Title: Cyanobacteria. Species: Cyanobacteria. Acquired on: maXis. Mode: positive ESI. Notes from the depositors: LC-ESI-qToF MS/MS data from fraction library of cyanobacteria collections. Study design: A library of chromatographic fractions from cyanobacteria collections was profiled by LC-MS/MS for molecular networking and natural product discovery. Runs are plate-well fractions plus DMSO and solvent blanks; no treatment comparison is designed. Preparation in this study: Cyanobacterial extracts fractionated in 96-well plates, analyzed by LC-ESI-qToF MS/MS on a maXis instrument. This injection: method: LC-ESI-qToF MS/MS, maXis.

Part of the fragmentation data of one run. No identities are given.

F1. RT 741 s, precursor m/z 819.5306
strong (>30%): 226.951 751.533 752.531 815.515 816.505
medium (5-30%): 158.961 227.972 265.967 301.210 311.299 340.015 365.131 456.853 479.887 496.314 497.320 551.479 583.888 753.538 754.584 816.740 817.502

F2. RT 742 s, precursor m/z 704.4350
strong (>30%): 158.965 226.952 345.163 362.925 430.914 704.426
medium (5-30%): 147.120 189.161 289.100 294.938 305.077 346.168 361.136 401.226 402.232 417.206 431.925 469.928 498.902 566.886 701.397 702.404

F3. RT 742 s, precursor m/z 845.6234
strong (>30%): 845.611
medium (5-30%): 226.951 430.918 841.680 842.699
weak (<5%): 147.112 247.097 265.966 266.972 291.191 294.892 304.838 362.933 363.931 415.061 431.912 466.535 469.917 535.363 588.476 624.796 782.561

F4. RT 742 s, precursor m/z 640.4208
strong (>30%): 108.082 129.995 172.088 180.106 218.917 226.948 245.127 283.262 346.353 401.945 408.937 458.672 470.940 562.552 569.311 570.312 593.469 605.422 607.368 608.845 637.402 638.434

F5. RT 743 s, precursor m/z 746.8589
strong (>30%): 709.380
medium (5-30%): 710.385 711.382
weak (<5%): 693.350

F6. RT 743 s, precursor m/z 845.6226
strong (>30%): 158.963 217.200 226.954 261.827 304.970 362.923 595.430 744.841 777.547 778.548 799.522 841.657 842.695 843.521
medium (5-30%): 125.096 239.240 267.958 420.875 447.920 466.545 775.454 840.719

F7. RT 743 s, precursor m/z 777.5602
strong (>30%): 777.552
medium (5-30%): 147.112 163.150 226.957 239.248 243.938 265.964 283.275 313.266 370.116 457.335 477.327 481.380 497.306 498.313 498.901 503.948 774.550 774.866 775.462 775.569 775.895

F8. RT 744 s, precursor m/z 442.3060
strong (>30%): 217.098 226.961 236.979 242.919 243.121 245.108 251.092 306.940 309.109 309.992 322.249 341.202 347.176 357.189 399.241 419.986 439.235 439.295 439.333 439.503 440.243 442.302

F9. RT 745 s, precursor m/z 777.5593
strong (>30%): 777.548
medium (5-30%): 313.270 497.310 521.306 774.880
weak (<5%): 137.134 226.951 239.239 240.239 257.248 265.962 314.276 475.322 498.309 499.316 522.312 718.015 773.486 773.866 775.450 775.562 775.875

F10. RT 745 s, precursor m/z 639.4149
strong (>30%): 639.407
medium (5-30%): 165.017 183.099 221.113 227.126 240.145 242.290 243.108 318.913 336.944 345.024 368.998 430.916 492.544 555.237 569.315 570.330 594.453 596.561 637.362 637.406 637.502

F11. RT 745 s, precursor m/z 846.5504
strong (>30%): 777.547 778.548
medium (5-30%): 226.954 291.191 466.541 497.306 498.304 498.905 521.308 522.318 779.558 780.566 799.529 843.527
weak (<5%): 197.976 323.268 499.311 508.964 561.309 842.689 844.717 846.543

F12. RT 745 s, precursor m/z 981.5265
strong (>30%): 226.952 777.546
medium (5-30%): 158.961 172.127 239.236 294.949 362.927 430.914 497.306 498.907 521.312 543.280 663.776 741.932 778.558 779.548 779.615 780.549 781.575 799.530 800.529 846.535

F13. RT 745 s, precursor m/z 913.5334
strong (>30%): 777.549 778.550
medium (5-30%): 226.950 362.920 362.952 430.925 466.539 494.562 495.566 498.902 521.310 777.635 779.548 909.847
weak (<5%): 228.956 242.928 464.423 496.570 530.914 562.310 780.550 907.936

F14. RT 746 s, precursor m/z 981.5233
strong (>30%): 226.952 777.549 778.547
medium (5-30%): 90.982 158.965 239.236 265.981 281.068 315.182 321.210 466.528 497.313 521.308 522.874 547.514 692.844 779.561 845.537 848.840 935.508 936.499 978.473

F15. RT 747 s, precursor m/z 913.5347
strong (>30%): 777.549 778.552
medium (5-30%): 466.534 494.565 496.567 497.313 521.314 779.556
weak (<5%): 109.028 243.942 257.187 377.330 467.542 495.576 562.301 643.381 691.896 780.565 892.892 910.535 911.774 911.814

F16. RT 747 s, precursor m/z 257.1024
strong (>30%): 257.100
medium (5-30%): 177.116 190.899 201.133 225.153

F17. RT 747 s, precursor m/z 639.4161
strong (>30%): 639.408
medium (5-30%): 158.968 165.022 200.952 215.089 226.954 245.102 261.138 304.073 310.317 365.101 436.936 471.216 479.530 480.585 540.315 569.312 579.621 592.291 594.696 637.328 637.403

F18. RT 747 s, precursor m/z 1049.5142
strong (>30%): 777.545 778.551
medium (5-30%): 158.970 225.168 226.951 231.235 265.960 294.943 302.988 430.913 497.320 498.311 522.305 522.599 652.660 655.179 779.553 780.554 799.524 960.299 1003.496 1005.515

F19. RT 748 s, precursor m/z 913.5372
strong (>30%): 777.549 778.552
medium (5-30%): 129.989 158.968 185.041 226.951 265.953 306.888 362.924 430.909 466.541 469.926 494.570 497.312 521.306 566.901 629.562 705.005 778.645 779.556 811.405 906.808

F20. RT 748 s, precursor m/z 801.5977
strong (>30%): 158.962 226.953 430.912 801.586
medium (5-30%): 79.083 249.918 265.975 353.273 362.929 385.243 420.317 466.533 498.901 509.562 554.387 566.895 728.448 730.647 732.590 787.042 797.883 799.482

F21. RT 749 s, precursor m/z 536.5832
strong (>30%): 265.963 536.582
medium (5-30%): 129.985 130.164 177.112 264.268 265.009 268.852 278.283 284.300 297.248 362.006 368.789 401.935 458.950 468.301 469.325 471.799 521.515 533.560 534.557 534.625

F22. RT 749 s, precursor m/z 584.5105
strong (>30%): 107.965 135.006 137.128 158.968 158.988 174.933 226.952 244.946 266.933 447.902 492.550 496.825 525.294 532.894 536.578 552.325 580.538 581.349 581.526 582.377 582.438 582.928

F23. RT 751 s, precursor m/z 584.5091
strong (>30%): 584.503
medium (5-30%): 158.963 226.953 255.282 312.871 378.901 479.268 515.312 536.573 551.312 581.419 582.382 582.669
weak (<5%): 129.987 282.274 381.077 449.093 490.994 499.165 567.884 580.632 582.557
